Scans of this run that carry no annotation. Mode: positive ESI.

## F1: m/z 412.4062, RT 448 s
{"ions": [[150.083, 2.3], [204.165, 4.1], [370.072, 2.2], [375.140, 2.5], [377.107, 4.2], [382.145, 100.0], [383.158, 24.9], [384.136, 3.4], [393.076, 10.7], [394.113, 2.5], [395.108, 14.1], [396.233, 8.3]]}

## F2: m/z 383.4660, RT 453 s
{"ions": [[187.991, 19.2], [226.178, 25.1], [245.146, 15.3], [271.069, 34.8], [282.929, 25.2], [295.164, 16.0], [320.891, 17.9], [321.117, 49.1], [322.191, 43.2], [325.151, 30.4], [341.092, 31.1], [345.158, 16.9], [363.137, 48.2], [365.030, 100.0], [366.098, 41.1], [367.124, 54.2], [367.272, 14.4], [374.153, 18.6]]}

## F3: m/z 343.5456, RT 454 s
{"ions": [[133.092, 10.3], [193.001, 9.6], [204.995, 8.8], [230.992, 6.0], [245.048, 2.9], [259.099, 3.6], [262.997, 5.1], [281.176, 3.2], [283.075, 4.5], [285.046, 3.2], [291.088, 3.5], [297.099, 7.6], [303.206, 5.5], [307.106, 6.8], [309.091, 14.6], [325.089, 100.0], [326.100, 22.8], [327.085, 28.4]]}

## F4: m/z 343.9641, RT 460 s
{"ions": [[133.124, 10.3], [193.010, 11.3], [205.000, 25.0], [217.112, 9.0], [231.035, 22.0], [233.015, 9.9], [245.015, 17.1], [247.007, 9.0], [263.057, 15.6], [281.129, 9.1], [283.156, 15.2], [285.175, 10.0], [291.086, 16.4], [303.116, 24.9], [309.119, 37.7], [325.113, 89.2], [326.092, 24.9], [327.111, 100.0]]}

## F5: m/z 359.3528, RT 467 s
{"ions": [[281.126, 2.0], [299.124, 71.0], [300.108, 13.7], [305.034, 2.1], [323.105, 29.4], [324.110, 5.1], [341.080, 100.0], [342.079, 24.2]]}

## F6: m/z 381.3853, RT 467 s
{"ions": [[163.049, 44.2], [185.147, 59.1], [190.990, 79.8], [219.115, 39.0], [231.053, 43.2], [243.928, 89.2], [284.931, 59.0], [285.339, 38.6], [286.022, 54.6], [301.147, 56.7], [320.147, 98.8], [321.240, 40.3], [332.022, 75.8], [344.232, 47.0], [347.084, 64.2], [352.959, 61.1], [359.053, 100.0], [363.334, 74.5]]}

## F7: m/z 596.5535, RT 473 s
{"ions": [[319.118, 14.8], [419.254, 61.3], [420.292, 21.3], [436.225, 18.2], [437.276, 22.2], [479.239, 100.0], [480.262, 27.1], [492.298, 5.3], [497.283, 25.4], [500.322, 10.0], [516.315, 5.5], [518.289, 11.4], [536.323, 43.1], [537.249, 14.0], [560.285, 7.6], [561.290, 6.3], [578.296, 11.4], [579.268, 6.9]]}

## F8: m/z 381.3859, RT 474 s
{"ions": [[238.960, 17.2], [255.147, 13.8], [266.307, 17.5], [298.988, 16.2], [310.176, 12.0], [321.241, 21.6], [321.685, 22.9], [325.052, 100.0], [335.122, 34.6], [336.054, 14.4], [354.178, 14.1], [362.089, 73.9], [362.301, 33.9], [363.088, 60.7], [364.264, 29.2], [365.121, 18.9], [370.000, 47.1], [374.147, 13.9]]}

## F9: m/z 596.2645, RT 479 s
{"ions": [[333.202, 14.4], [334.211, 6.9], [393.213, 38.6], [394.230, 22.1], [417.283, 10.0], [419.265, 20.4], [477.258, 100.0], [478.208, 66.9], [479.241, 53.6], [480.256, 10.7], [497.224, 8.6], [534.246, 7.0], [535.336, 7.1], [536.357, 19.4], [560.306, 6.4], [577.242, 12.2], [578.205, 8.0], [579.123, 7.0]]}

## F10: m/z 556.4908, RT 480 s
{"ions": [[242.110, 58.2], [358.184, 23.5], [396.226, 37.2], [398.284, 25.6], [401.235, 30.0], [442.318, 25.6], [460.204, 72.0], [477.278, 34.7], [478.223, 99.1], [479.244, 26.4], [492.112, 26.1], [496.264, 72.1], [519.108, 24.2], [521.133, 34.1], [537.144, 55.9], [537.323, 28.8], [538.205, 100.0], [539.137, 51.6]]}

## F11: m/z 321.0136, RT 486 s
{"ions": [[163.058, 3.4], [189.075, 4.4], [191.043, 2.3], [206.991, 3.8], [217.070, 3.4], [230.973, 13.5], [248.967, 4.4], [257.097, 5.9], [267.044, 13.1], [275.107, 2.2], [277.177, 8.0], [283.068, 35.9], [284.104, 8.9], [285.074, 3.4], [301.112, 56.6], [302.105, 11.0], [303.099, 100.0], [304.099, 16.8]]}

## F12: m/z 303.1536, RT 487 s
{"ions": [[187.078, 4.5], [189.059, 4.3], [207.098, 2.9], [215.050, 3.4], [217.050, 11.4], [218.040, 2.4], [231.033, 2.6], [255.120, 4.3], [257.075, 3.0], [265.079, 8.1], [283.054, 100.0], [284.064, 19.9], [285.102, 3.1]]}

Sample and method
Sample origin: Fungi
Mass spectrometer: amaZon X
Preparation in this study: Crude extracts of fungal strains in pure culture analysed by UPLC-ESI-MS/MS on an amaZon X ion trap.
Sample: method: UPLC-ESI-MS/MS, amaZon X; material: crude extract of pure fungal culture; setting: root endosphere isolate
Project: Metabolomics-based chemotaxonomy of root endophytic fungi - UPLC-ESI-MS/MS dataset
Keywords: Endophytes, Fungi
Repository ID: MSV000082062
